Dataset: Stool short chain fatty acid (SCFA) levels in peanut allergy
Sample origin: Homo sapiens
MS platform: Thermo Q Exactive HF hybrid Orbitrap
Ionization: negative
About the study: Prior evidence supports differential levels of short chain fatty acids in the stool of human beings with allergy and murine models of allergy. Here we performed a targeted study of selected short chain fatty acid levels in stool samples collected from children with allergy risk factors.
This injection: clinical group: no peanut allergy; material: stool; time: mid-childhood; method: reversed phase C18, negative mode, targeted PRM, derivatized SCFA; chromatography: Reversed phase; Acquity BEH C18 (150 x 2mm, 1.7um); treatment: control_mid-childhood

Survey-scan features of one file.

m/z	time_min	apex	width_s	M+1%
309.870	9.77	4.8e3	19	-
345.902	9.77	4.1e3	2	-
154.932	9.77	3.7e3	6	-
306.035	9.78	1.4e4	4	-
325.907	9.78	5.7e3	33	-
180.923	9.78	5.2e3	24	-
192.041	9.78	2.1e4	3	-
157.872	9.78	5.8e3	4	-
286.912	9.78	5.0e3	75	-
285.171	9.78	4.6e3	4	-
259.068	9.78	4.3e3	2	-
248.080	9.78	4.1e3	7	-
235.990	9.79	8.8e3	6	-
432.866	9.79	4.4e3	5	-
466.874	9.79	3.9e3	9	-
345.096	9.79	3.9e3	2	-
339.100	9.80	4.0e3	4	-
249.030	9.80	3.7e3	9	-
336.045	9.81	2.0e4	3	-
297.244	9.81	7.1e3	6	-
325.288	9.81	5.4e3	14	-
174.926	9.81	3.8e3	5	-
186.933	9.81	3.7e3	4	-
433.837	9.82	4.5e3	20	-
297.062	9.82	7.2e3	6	-
355.142	9.82	7.1e3	2	-
325.081	9.82	5.6e3	4	-
180.929	9.82	4.9e3	36	-
166.014	9.82	4.5e3	6	-
298.146	9.83	8.1e3	2	-
190.947	9.83	7.0e3	22	-
280.058	9.83	6.4e3	3	-
157.871	9.83	5.5e3	3	-
369.861	9.83	4.5e3	8	-
186.914	9.83	4.0e3	8	-
314.851	9.83	3.8e3	7	-
323.901	9.83	3.8e3	9	-
433.128	9.84	2.1e4	33	-
299.160	9.84	1.4e4	26	-
297.048	9.84	9.4e3	3	-
305.918	9.84	5.5e3	59	-
230.909	9.84	4.4e3	6	-
379.821	9.84	4.3e3	9	-
234.052	9.84	2.1e4	3	-
190.062	9.84	1.1e4	2	-
379.983	9.84	6.4e3	2	-
277.907	9.84	4.1e3	2	-
319.888	9.84	4.0e3	5	-
270.029	9.85	6.9e3	3	-
232.764	9.85	5.2e3	10	-
237.898	9.85	5.0e3	66	-
254.176	9.85	4.3e3	3	-
357.109	9.85	3.8e3	11	-
196.885	9.85	3.7e3	16	-
235.991	9.86	8.3e3	3	-
355.122	9.86	5.0e3	6	-
174.001	9.86	4.6e3	8	-
156.894	9.86	4.2e3	4	-
157.871	9.86	6.8e3	3	-
355.112	9.87	1.3e4	31	-
213.918	9.87	5.3e3	30	-
437.071	9.87	4.8e3	11	-
222.916	9.87	3.8e3	6	-
379.922	9.87	3.7e3	2	-
196.947	9.87	1.2e4	8	-
395.151	9.87	6.7e3	7	-
289.891	9.87	4.2e3	8	-
366.875	9.87	4.0e3	3	-
350.859	9.88	5.9e3	24	-
325.081	9.88	5.2e3	3	-
275.115	9.88	4.2e3	3	-
287.913	9.88	4.1e3	2	-
184.895	9.88	3.9e3	8	-
288.953	9.88	5.2e3	41	-
254.906	9.88	3.9e3	4	-
187.133	9.88	3.7e3	12	-
356.199	9.89	6.8e3	14	-
367.137	9.89	6.0e3	29	-
157.871	9.89	5.9e3	3	-
321.121	9.89	4.6e3	3	-
423.100	9.89	4.5e3	12	-
489.872	9.89	4.5e3	14	-
218.854	9.89	4.1e3	13	-
328.167	9.89	1.3e4	8	-
338.076	9.89	7.8e3	4	-
197.060	9.89	4.7e3	2	-
171.831	9.89	4.6e3	2	-
389.108	9.89	4.3e3	2	-
306.065	9.90	2.5e4	3	20
333.084	9.90	2.4e4	3	18
368.977	9.90	8.8e3	3	-
235.990	9.90	8.3e3	3	-
325.289	9.90	5.7e3	6	-
181.016	9.90	4.8e3	32	-
207.051	9.90	3.9e3	4	-
366.979	9.90	1.5e4	4	-
297.244	9.90	7.3e3	6	-
165.894	9.90	4.3e3	14	-
385.874	9.90	4.2e3	2	-
174.997	9.91	5.5e3	6	-
191.107	9.91	5.2e3	18	-
271.086	9.91	4.6e3	3	-
239.129	9.91	4.6e3	2	-
363.876	9.92	3.9e3	12	-
382.131	9.92	5.4e3	25	-
171.831	9.92	5.1e3	3	-
460.087	9.92	4.5e3	15	-
325.081	9.92	6.0e3	4	-
283.947	9.92	5.4e3	28	-
371.190	9.92	4.0e3	2	-
341.143	9.93	1.1e4	4	-
365.889	9.93	5.6e3	8	-
488.118	9.93	5.2e3	37	-
161.913	9.93	4.5e3	9	-
174.926	9.93	3.9e3	11	-
268.869	9.93	3.8e3	14	-
328.094	9.93	1.0e4	4	-
397.079	9.93	7.6e3	20	-
226.918	9.94	6.5e3	48	-
150.982	9.94	4.5e3	30	-
417.925	9.94	3.8e3	2	-
157.872	9.94	5.6e3	4	-
311.133	9.95	2.0e4	5	-
434.132	9.95	5.1e3	27	-
345.865	9.95	4.3e3	19	-
381.192	9.95	4.0e3	4	-
308.126	9.96	4.4e3	2	-
382.862	9.96	3.7e3	3	-
196.947	9.96	1.3e4	7	-
226.029	9.96	4.5e3	2	-
357.109	9.97	5.2e3	11	-
334.912	9.97	4.2e3	15	-
297.245	9.97	6.7e3	4	-
325.289	9.97	6.3e3	4	-
171.831	9.97	5.7e3	5	-
342.873	9.97	4.6e3	22	-
195.924	9.97	4.4e3	11	-
201.932	9.98	6.1e3	43	-
174.996	9.98	5.1e3	4	-
241.914	9.98	4.6e3	26	-
427.111	9.98	6.8e3	20	-
230.909	9.98	4.9e3	5	-
295.882	9.98	4.1e3	4	-
266.079	9.98	3.8e3	2	-
336.176	9.99	1.0e4	6	-
254.906	9.99	4.6e3	14	-
277.907	9.99	4.3e3	16	-
239.129	9.99	4.1e3	4	-
488.082	9.99	6.3e3	25	-
359.872	9.99	5.6e3	75	-
204.937	9.99	3.9e3	12	-
391.127	10.00	1.5e4	3	-
331.080	10.00	7.2e3	3	-
396.118	10.00	4.3e3	2	-
364.108	10.00	1.4e4	2	-
248.080	10.00	5.7e3	10	-
379.821	10.00	3.8e3	10	-
387.115	10.00	4.4e3	6	-
489.872	10.00	4.0e3	4	-
251.127	10.01	1.6e4	3	-
322.905	10.01	5.6e3	49	-
438.874	10.01	4.8e3	23	-
465.103	10.01	4.2e3	4	-
329.176	10.01	1.3e4	3	-
157.872	10.01	6.0e3	2	-
171.831	10.01	5.8e3	4	-
210.983	10.01	4.7e3	54	-
315.834	10.01	4.7e3	17	-
339.100	10.01	4.0e3	3	-
382.862	10.01	3.9e3	2	-
345.172	10.02	9.5e3	4	-
297.244	10.02	6.4e3	4	-
375.182	10.02	6.2e3	3	-
174.997	10.02	6.1e3	4	-
209.834	10.02	4.3e3	14	-
397.164	10.02	4.3e3	2	-
300.919	10.02	4.1e3	3	-
235.990	10.02	8.8e3	4	-
421.081	10.02	6.0e3	2	-
222.899	10.02	4.4e3	13	-
249.030	10.02	4.0e3	6	-
257.857	10.02	3.8e3	13	-
325.289	10.03	6.7e3	4	-
186.914	10.03	5.1e3	6	-
345.156	10.03	5.1e3	5	-
324.859	10.03	3.8e3	2	-
184.895	10.04	4.1e3	15	-
234.158	10.04	5.3e3	19	-
451.131	10.04	4.0e3	5	-
393.850	10.05	4.1e3	10	-
432.866	10.06	3.9e3	3	-
157.872	10.06	8.3e3	3	-
381.136	10.06	4.9e3	4	-
198.966	10.06	4.3e3	8	-
323.901	10.06	3.9e3	4	-
297.062	10.06	5.3e3	4	-
171.831	10.06	4.8e3	2	-
325.081	10.07	6.6e3	7	-
244.948	10.07	4.1e3	9	-
258.936	10.07	4.7e3	9	-
437.849	10.07	4.1e3	24	-
166.926	10.07	3.8e3	2	-
210.096	10.08	1.6e4	5	-
342.822	10.08	1.6e4	4	-
256.939	10.08	6.1e3	13	-
171.831	10.08	5.2e3	4	-
192.945	10.08	4.8e3	7	-
447.144	10.08	3.8e3	9	-
213.015	10.08	3.8e3	1	-
324.090	10.08	8.1e3	5	-
239.129	10.08	3.7e3	5	-
190.948	10.09	2.0e4	9	-
338.826	10.09	1.8e4	3	-
297.244	10.09	5.7e3	5	-
329.160	10.09	4.4e3	9	-
184.889	10.09	3.8e3	4	-
356.162	10.09	7.7e3	5	-
325.288	10.09	6.8e3	5	-
433.837	10.09	4.6e3	8	-
199.936	10.09	4.5e3	6	-
256.102	10.09	4.4e3	3	-
423.147	10.09	4.4e3	2	-
465.103	10.09	4.1e3	3	-
331.921	10.10	9.3e3	3	-
343.122	10.10	5.0e3	8	-
314.851	10.10	4.4e3	12	-
174.001	10.10	4.1e3	13	-
215.930	10.10	2.1e4	3	-
217.928	10.10	1.9e4	3	-
329.923	10.10	1.1e4	3	-
294.986	10.10	4.5e3	33	-
244.948	10.10	4.1e3	16	-
161.913	10.10	3.9e3	15	-
284.925	10.10	3.8e3	2	-
495.128	10.11	1.6e4	3	-
485.099	10.11	9.9e3	3	-
330.085	10.11	2.1e4	3	-
297.062	10.11	5.1e3	10	-
157.872	10.11	4.9e3	4	-
419.112	10.12	2.2e4	3	24
444.078	10.12	1.4e4	4	-
202.020	10.12	1.2e4	3	-
341.095	10.12	7.9e3	3	-
295.882	10.12	4.4e3	9	-
222.899	10.12	4.4e3	16	-
289.091	10.13	5.6e3	4	-
339.127	10.13	4.2e3	4	-
196.947	10.13	1.3e4	17	-
165.043	10.13	7.1e3	4	-
174.996	10.13	6.2e3	5	-
183.913	10.13	5.6e3	13	-
240.911	10.13	4.7e3	11	-
289.891	10.13	4.2e3	6	-
248.080	10.13	3.9e3	4	-
363.953	10.14	8.2e3	3	-
451.131	10.14	4.4e3	11	-
200.933	10.14	4.4e3	21	-
365.889	10.14	4.3e3	3	-
334.912	10.14	4.9e3	7	-
407.188	10.14	4.8e3	6	-
321.943	10.14	4.2e3	39	-
361.955	10.15	1.1e4	3	-
335.173	10.15	6.9e3	3	-
207.077	10.15	4.7e3	2	-
268.907	10.15	4.2e3	2	-
196.885	10.15	3.9e3	9	-
322.893	10.15	3.9e3	8	-
378.049	10.15	1.5e4	3	-
325.080	10.15	6.7e3	5	-
324.859	10.15	5.2e3	5	-
324.883	10.15	4.4e3	30	-
350.859	10.15	4.3e3	3	-
299.187	10.15	4.1e3	4	-
198.966	10.15	4.0e3	7	-
315.144	10.15	4.0e3	2	-
355.862	10.15	3.8e3	2	-
157.872	10.15	5.4e3	2	-
431.133	10.15	5.1e3	3	-
171.831	10.16	4.9e3	6	-
168.836	10.16	3.8e3	3	-
423.287	10.17	6.7e3	2	-
169.086	10.17	5.3e3	11	-
274.886	10.17	4.3e3	2	-
239.129	10.17	4.2e3	4	-
403.177	10.17	3.9e3	2	-
259.856	10.17	3.8e3	8	-
165.894	10.17	3.7e3	4	-
190.948	10.18	9.6e3	2	-
160.915	10.18	3.7e3	3	-
249.030	10.18	3.7e3	6	-
325.288	10.18	6.8e3	7	-
174.996	10.18	5.7e3	9	-
157.872	10.19	5.6e3	2	-
209.834	10.19	4.8e3	8	-
291.200	10.19	3.8e3	3	-
317.109	10.19	9.3e3	3	-
190.948	10.19	6.4e3	2	-
301.058	10.19	9.3e3	3	-
325.112	10.19	7.1e3	4	-
325.079	10.19	6.2e3	2	-
150.946	10.19	4.3e3	43	-
166.014	10.19	3.9e3	3	-
314.090	10.20	5.7e3	3	-
369.138	10.20	3.9e3	4	-
171.831	10.20	7.1e3	6	-
187.934	10.20	5.5e3	34	-
255.106	10.20	5.1e3	5	-
218.854	10.20	4.4e3	13	-
313.176	10.21	4.5e3	2	-
388.859	10.21	4.1e3	2	-
235.863	10.22	6.8e3	3	-
325.083	10.22	5.5e3	2	-
160.892	10.22	4.4e3	14	-
443.096	10.22	4.2e3	4	-
445.832	10.22	4.1e3	12	-
299.133	10.22	4.7e3	3	-
352.873	10.22	3.9e3	4	-
243.124	10.23	5.8e3	13	-
214.879	10.23	4.9e3	43	-
188.887	10.23	4.0e3	2	-
307.875	10.23	3.9e3	5	-
315.834	10.23	3.7e3	8	-
230.766	10.23	4.9e3	3	-
234.761	10.23	4.5e3	4	-
240.911	10.23	4.3e3	8	-
157.872	10.24	7.3e3	2	-
219.923	10.24	1.6e4	3	-
320.050	10.24	1.3e4	3	-
254.892	10.24	5.0e3	2	-
180.923	10.24	4.8e3	8	-
283.947	10.24	4.7e3	47	-
159.893	10.24	4.0e3	8	-
212.882	10.24	1.5e4	9	-
423.287	10.24	8.9e3	2	-
381.136	10.24	8.0e3	4	-
221.921	10.24	8.0e3	3	-
271.192	10.24	6.2e3	8	-
380.160	10.24	3.9e3	6	-
232.764	10.25	5.9e3	8	-
205.087	10.25	5.1e3	9	-
175.968	10.25	4.9e3	63	-
174.001	10.25	4.7e3	9	-
289.891	10.25	4.1e3	3	-
234.158	10.25	3.9e3	8	-
417.926	10.25	3.8e3	13	-
208.961	10.25	3.7e3	5	-
411.894	10.25	4.9e3	53	-
157.872	10.26	6.8e3	2	-
331.192	10.26	6.7e3	3	-
186.914	10.26	4.3e3	11	-
437.849	10.26	3.9e3	5	-
287.187	10.26	3.9e3	3	-
161.035	10.27	1.3e4	3	-
338.192	10.27	1.2e4	3	-
449.151	10.27	6.5e3	3	-
452.185	10.27	4.4e3	3	-
171.831	10.28	4.8e3	3	-
356.888	10.28	4.1e3	12	-
175.887	10.28	3.9e3	5	-
335.173	10.28	1.2e4	3	-
325.081	10.28	6.3e3	7	-
196.946	10.29	1.0e4	1	-
159.938	10.29	4.3e3	7	-
391.897	10.29	4.2e3	14	-
449.166	10.29	4.2e3	2	-
217.963	10.29	1.2e4	3	-
434.939	10.29	6.2e3	2	-
157.872	10.29	5.2e3	2	-
332.956	10.29	5.1e3	2	-
330.959	10.30	1.5e4	3	-
219.960	10.30	4.6e3	2	-
318.093	10.31	2.3e4	3	-
432.086	10.31	1.2e4	3	-
157.871	10.31	4.8e3	2	-
254.906	10.31	4.5e3	9	-
381.089	10.31	3.9e3	2	-
285.171	10.31	5.8e3	4	-
345.865	10.31	3.7e3	5	-
357.138	10.32	1.4e4	11	-
315.074	10.32	1.3e4	3	-
419.075	10.32	5.1e3	2	-
308.126	10.32	4.9e3	2	-
266.152	10.32	3.9e3	12	-
386.111	10.33	8.9e3	3	-
150.982	10.33	4.8e3	19	-
252.884	10.33	4.6e3	2	-
370.124	10.33	4.5e3	2	-
465.103	10.33	4.1e3	5	-
166.050	10.33	1.5e4	9	-
213.149	10.33	9.1e3	5	-
429.067	10.33	7.2e3	3	-
254.892	10.33	4.4e3	2	-
488.118	10.33	3.9e3	13	-
380.160	10.33	3.9e3	4	-
183.913	10.33	3.9e3	5	-
321.943	10.33	3.8e3	10	-
437.108	10.33	2.5e4	3	18
325.288	10.33	6.1e3	8	-
359.092	10.33	6.0e3	3	-
283.101	10.33	3.8e3	5	-
